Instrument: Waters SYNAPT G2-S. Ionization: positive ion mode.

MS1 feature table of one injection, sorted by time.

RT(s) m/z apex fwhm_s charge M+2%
491 239.0888 9.9e3 20 1 -
491 217.1060 3.0e3 28 - -
491 255.1198 2.3e3 20 - -
502 140.0685 4.8e3 457 - -
507 130.9668 5.1e3 382 - -
507 208.9437 3.1e3 405 - -
519 271.1508 2.6e3 20 - -
527 229.1409 5.6e3 33 1 -
535 413.2652 2.4e3 222 - -
535 241.0660 2.1e3 23 - -
539 273.1666 2.2e4 20 1 -
550 185.1151 5.9e3 21 - -
550 179.0637 2.5e3 21 - -
555 137.9878 3.0e3 401 - -
559 301.0745 2.9e3 298 - -
563 277.1401 2.1e3 12 - -
570 139.9882 2.1e3 362 - -
587 808.7946 1.1e5 16 1 -
587 808.8444 1.1e5 16 - -
587 808.8942 1.0e5 21 - -
587 808.9952 7.8e4 12 - -
587 808.9446 7.8e4 16 - -
587 770.3280 7.1e4 16 - -
587 770.4233 6.9e4 16 - -
587 808.6439 6.8e4 16 - -
587 770.2802 6.3e4 16 - -
587 770.3752 6.2e4 16 - -
587 770.2331 5.5e4 16 - -
587 808.5947 4.7e4 16 2 -
587 770.1860 3.9e4 16 3 -
587 763.3175 3.5e4 12 - -
587 730.1311 3.3e4 12 - -
587 770.1378 3.0e4 16 3 -
587 763.0883 2.9e4 21 - -
587 809.1413 2.7e4 16 - -
587 735.4045 2.5e4 16 - -
587 729.9553 2.0e4 16 - -
587 735.4949 2.0e4 16 - -
587 735.4487 2.0e4 16 - -
587 803.1366 1.5e4 16 - -
587 839.6082 1.4e4 30 - -
587 735.2237 1.3e4 16 - -
587 730.3061 1.3e4 21 - -
587 845.4097 1.1e4 21 - -
587 809.4953 1.1e4 21 - -
587 816.8460 9.7e3 38 - -
587 845.4560 7.6e3 25 - -
587 811.1406 7.6e3 24 - -
587 771.0467 7.4e3 38 - -
592 808.7447 9.3e4 21 1 -
592 808.6946 7.9e4 21 - -
592 763.1831 4.1e4 16 - -
592 763.2296 4.1e4 16 - -
592 763.2737 3.3e4 16 - -
592 808.5403 3.1e4 21 2 -
592 839.4532 3.1e4 16 - -
592 799.4769 3.0e4 16 - -
592 799.6214 2.5e4 21 - -
592 799.5244 2.5e4 16 1 -
592 839.5040 2.5e4 21 - -
592 835.1976 2.3e4 21 - -
592 770.6105 2.3e4 16 - -
592 835.1487 2.2e4 21 - -
592 839.3016 2.2e4 21 - -
592 835.3050 2.1e4 17 - -
592 835.3606 2.0e4 12 - -
592 839.3500 2.0e4 17 - -
592 735.3616 2.0e4 21 - -
592 839.5513 2.0e4 21 - -
592 735.3125 1.9e4 21 - -
592 809.1495 1.8e4 25 - -
592 730.0010 1.8e4 12 - -
592 699.7520 1.7e4 16 - -
592 770.6625 1.6e4 16 - -
592 835.0956 1.6e4 17 - -
592 799.7629 1.5e4 26 - -
592 839.2553 1.5e4 26 3 -
592 835.4665 1.4e4 17 - -
592 735.2673 1.4e4 21 - -
592 730.3518 1.4e4 16 - -
592 756.1282 1.3e4 16 - -
592 839.1974 1.3e4 16 - -
592 699.5822 1.1e4 26 - -
592 766.8755 1.1e4 25 - -
592 835.0459 1.1e4 24 - -
592 799.6620 1.1e4 25 - -
592 767.1308 1.0e4 30 - -
592 671.8827 1.0e4 16 - -
592 793.6914 1.0e4 43 - -
592 809.2018 9.9e3 26 - -
592 809.2944 9.2e3 30 2 -
592 783.3761 8.9e3 25 - -
592 755.7496 8.7e3 42 - -
592 803.7544 8.3e3 25 - -
592 807.7997 8.3e3 25 - -
592 803.2319 8.2e3 25 - -
592 840.2493 8.0e3 35 - -
592 845.2532 7.5e3 25 - -
592 764.8940 7.5e3 30 - -
592 810.3441 7.0e3 30 2 -
592 849.1485 6.3e3 12 - -
592 845.3557 6.2e3 30 - -
592 807.0969 6.2e3 25 - -
592 848.9422 5.9e3 25 - -
592 832.6462 5.9e3 21 - -
592 793.5902 5.9e3 21 - -
592 807.0415 5.6e3 35 - -
592 798.3840 5.0e3 38 - -
596 835.4076 1.3e4 35 - -
596 809.3931 1.1e4 21 - -
596 765.1381 8.7e3 30 - -
596 835.5752 8.6e3 26 - -
596 816.8979 6.7e3 33 - -
596 834.9355 5.8e3 30 - -
600 802.0492 6.3e3 38 - -
600 840.7948 5.0e3 33 - -
600 817.1049 4.9e3 38 - -
600 795.3832 3.9e3 43 - -
605 705.2191 2.6e4 14 - -
605 769.4157 1.1e4 25 - -
605 846.3562 6.9e3 17 - -
613 297.0575 1.6e4 30 - -
613 136.9722 7.4e3 22 - -
617 154.9827 1.4e4 26 - -
617 174.0126 6.1e3 22 - -
622 826.1495 8.4e3 43 2 -
626 827.6695 2.5e4 26 - -
626 827.7522 2.3e4 25 1 -
626 826.8798 2.2e4 13 - -
626 792.6364 2.0e4 16 - -
626 827.5367 1.9e4 21 - -
626 793.2205 1.9e4 21 - -
626 827.0997 1.9e4 21 - -
626 792.5557 1.9e4 21 - -
626 827.7966 1.8e4 25 - -
626 793.2625 1.8e4 16 - -
626 827.6232 1.7e4 21 - -
626 826.7551 1.6e4 51 - -
626 792.5098 1.6e4 21 2 -
626 827.7055 1.5e4 34 - -
626 826.7049 1.3e4 25 - -
626 791.8798 1.2e4 25 - -
626 761.5321 1.2e4 25 - -
626 827.4907 1.2e4 64 1 -
626 824.9760 1.2e4 30 - -
626 827.2668 1.2e4 25 - -
626 826.3162 1.1e4 21 - -
626 793.5089 1.1e4 26 - -
626 792.0966 1.1e4 25 - -
626 760.8523 1.1e4 25 - -
626 827.3116 1.0e4 34 - -
626 826.4941 8.7e3 34 3 -
626 826.0141 8.4e3 43 3 -
626 792.8529 7.5e3 25 2 -
626 792.8390 7.1e3 34 - -
626 826.1868 6.5e3 38 - -
626 825.5756 6.2e3 26 - -
626 832.1839 5.0e3 34 - -
629 814.3396 3.9e4 16 - -
629 814.4051 3.7e4 16 - -
629 814.2729 3.3e4 16 3 -
629 814.5393 2.9e4 16 - -
629 763.5064 2.7e4 26 - -
629 763.5676 2.3e4 21 - -
629 827.5778 2.0e4 21 - -
629 793.3053 2.0e4 21 - -
629 791.9296 1.9e4 16 - -
629 763.4421 1.7e4 21 2 -
629 826.9685 1.7e4 34 1 -
629 814.1401 1.7e4 16 - -
629 826.9280 1.7e4 21 - -
629 826.7986 1.7e4 16 - -
629 792.4665 1.6e4 16 1 -
629 848.4220 1.6e4 26 - -
629 793.0963 1.6e4 25 - -
629 763.7545 1.5e4 21 - -
629 792.6795 1.5e4 21 3 -
629 813.2054 1.5e4 30 - -
629 827.7157 1.4e4 30 - -
629 813.1333 1.4e4 21 - -
629 793.3938 1.4e4 21 - -
629 827.0156 1.4e4 35 2 -
629 762.4424 1.3e4 21 - -
629 805.2014 1.3e4 21 - -
629 827.1847 1.3e4 30 - -
629 718.6525 1.2e4 21 - -
629 826.2726 1.2e4 48 - -
629 827.8352 1.2e4 34 - -
629 792.7235 1.2e4 46 - -
629 848.3557 1.1e4 34 - -
629 793.4340 1.0e4 25 - -
629 792.2627 9.7e3 34 - -
629 718.5927 9.4e3 39 - -
629 791.9668 9.3e3 30 - -
629 826.0502 9.3e3 26 - -
629 826.0932 9.3e3 38 - -
629 760.8931 8.8e3 16 - -
629 792.8098 8.7e3 16 - -
629 813.0024 8.6e3 18 3 -
629 799.8533 7.6e3 39 - -
